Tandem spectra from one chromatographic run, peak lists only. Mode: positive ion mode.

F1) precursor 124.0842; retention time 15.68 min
#peak_mz|Height
83.061|54
122.097|141
124.087|999

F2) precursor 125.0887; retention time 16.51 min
#peak_mz|Height
84.960|279
123.092|999
125.090|527

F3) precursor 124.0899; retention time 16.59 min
#peak_mz|Height
84.959|47
122.097|198
124.087|999

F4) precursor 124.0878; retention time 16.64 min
#peak_mz|Height
83.060|67
84.959|55
122.097|225
124.087|999

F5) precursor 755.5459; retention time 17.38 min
#peak_mz|Height
86.096|123
124.999|129
184.073|999
185.077|53

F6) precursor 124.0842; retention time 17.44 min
#peak_mz|Height
82.065|44
122.097|230
124.087|999

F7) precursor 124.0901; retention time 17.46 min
#peak_mz|Height
83.060|54
84.959|38
122.097|231
124.087|999

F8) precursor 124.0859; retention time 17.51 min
#peak_mz|Height
83.060|55
122.097|209
124.087|999

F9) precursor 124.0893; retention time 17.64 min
#peak_mz|Height
83.060|49
84.960|42
122.097|256
124.087|999

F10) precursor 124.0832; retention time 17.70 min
#peak_mz|Height
83.060|54
122.096|251
124.087|999

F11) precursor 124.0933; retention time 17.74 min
#peak_mz|Height
83.060|239
122.096|999

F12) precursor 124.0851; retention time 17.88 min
#peak_mz|Height
83.060|95
122.097|196
124.087|999

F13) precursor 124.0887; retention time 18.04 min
#peak_mz|Height
83.061|65
122.096|213
124.087|999

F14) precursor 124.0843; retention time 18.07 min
#peak_mz|Height
83.060|48
122.097|209
124.087|999

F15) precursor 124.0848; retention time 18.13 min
#peak_mz|Height
83.060|59
122.097|317
124.087|999

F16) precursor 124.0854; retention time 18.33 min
#peak_mz|Height
83.060|75
122.097|249
124.087|999

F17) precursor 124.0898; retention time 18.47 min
#peak_mz|Height
83.061|54
122.096|264
124.087|999

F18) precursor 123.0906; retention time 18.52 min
#peak_mz|Height
83.060|192
106.065|96
123.092|999

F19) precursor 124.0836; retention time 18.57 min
#peak_mz|Height
83.060|43
122.096|337
124.087|999

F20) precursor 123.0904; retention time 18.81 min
#peak_mz|Height
122.097|999
123.092|945

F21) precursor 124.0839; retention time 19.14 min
#peak_mz|Height
83.061|53
122.096|246
124.087|999

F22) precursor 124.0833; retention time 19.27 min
#peak_mz|Height
82.065|32
83.060|62
122.096|292
124.087|999

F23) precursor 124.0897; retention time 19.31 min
#peak_mz|Height
77.039|38
83.060|83
122.096|378
124.087|999

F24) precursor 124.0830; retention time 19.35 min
#peak_mz|Height
83.060|198
107.072|110
122.097|999

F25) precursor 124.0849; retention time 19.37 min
#peak_mz|Height
83.060|53
122.096|285
124.087|999

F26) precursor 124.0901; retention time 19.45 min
#peak_mz|Height
83.061|50
122.096|230
124.087|999

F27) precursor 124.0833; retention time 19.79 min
#peak_mz|Height
83.060|40
106.065|39
122.097|299
124.087|999

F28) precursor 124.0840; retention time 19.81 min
#peak_mz|Height
83.060|57
106.065|38
122.096|328
124.087|999

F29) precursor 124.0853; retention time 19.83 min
#peak_mz|Height
83.060|56
106.065|32
122.097|275
124.087|999

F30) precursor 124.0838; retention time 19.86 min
#peak_mz|Height
77.039|30
83.060|76
106.065|27
122.097|335
124.087|999

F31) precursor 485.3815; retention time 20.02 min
#peak_mz|Height
485.381|999

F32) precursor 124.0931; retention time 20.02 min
#peak_mz|Height
77.039|95
82.065|81
83.061|149
122.096|999

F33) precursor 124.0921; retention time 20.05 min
#peak_mz|Height
79.055|124
82.065|83
83.060|193
122.096|999

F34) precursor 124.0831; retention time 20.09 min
#peak_mz|Height
83.061|51
107.074|21
122.097|259
124.087|999

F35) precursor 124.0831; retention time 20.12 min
#peak_mz|Height
83.060|189
122.097|999

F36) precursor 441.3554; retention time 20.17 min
#peak_mz|Height
441.355|999

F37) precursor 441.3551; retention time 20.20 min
#peak_mz|Height
441.355|999

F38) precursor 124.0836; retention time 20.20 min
#peak_mz|Height
82.065|32
83.060|80
106.065|39
122.096|337
124.087|999

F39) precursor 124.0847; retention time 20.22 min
#peak_mz|Height
79.054|22
83.060|63
106.065|28
122.096|283
124.087|999

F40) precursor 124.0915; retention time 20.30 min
#peak_mz|Height
82.065|89
83.060|183
107.072|71
122.097|999

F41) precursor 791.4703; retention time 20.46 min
#peak_mz|Height
313.275|31
489.247|69
543.292|29
563.464|64
564.468|32
791.471|999

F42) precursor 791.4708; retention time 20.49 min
#peak_mz|Height
226.951|52
489.246|50
563.464|81
564.467|63
791.471|999

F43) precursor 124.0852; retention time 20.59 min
#peak_mz|Height
79.055|29
83.060|69
106.065|30
122.097|385
124.087|999

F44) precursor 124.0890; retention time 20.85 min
#peak_mz|Height
82.065|25
83.060|39
122.096|362
124.087|999

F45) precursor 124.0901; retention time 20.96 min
#peak_mz|Height
82.065|24
83.060|70
106.065|47
122.096|391
124.087|999

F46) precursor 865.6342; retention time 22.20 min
#peak_mz|Height
563.406|50
611.406|65
865.630|999

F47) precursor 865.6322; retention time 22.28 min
#peak_mz|Height
226.952|44
865.631|999

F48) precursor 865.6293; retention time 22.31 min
#peak_mz|Height
865.630|999
866.089|47

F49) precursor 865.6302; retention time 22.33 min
#peak_mz|Height
226.951|46
865.632|999

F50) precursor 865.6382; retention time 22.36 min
#peak_mz|Height
91.055|62
563.406|61
611.405|49
865.631|999

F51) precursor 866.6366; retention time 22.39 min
#peak_mz|Height
91.054|69
226.952|89
563.407|91
611.407|100
866.634|999

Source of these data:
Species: Pseudo-nitzschia multistriata
Mass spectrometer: Bruker Daltonics maXis series
Material: cell pellet endo-metabolites
Medium: artificial sea water
Study: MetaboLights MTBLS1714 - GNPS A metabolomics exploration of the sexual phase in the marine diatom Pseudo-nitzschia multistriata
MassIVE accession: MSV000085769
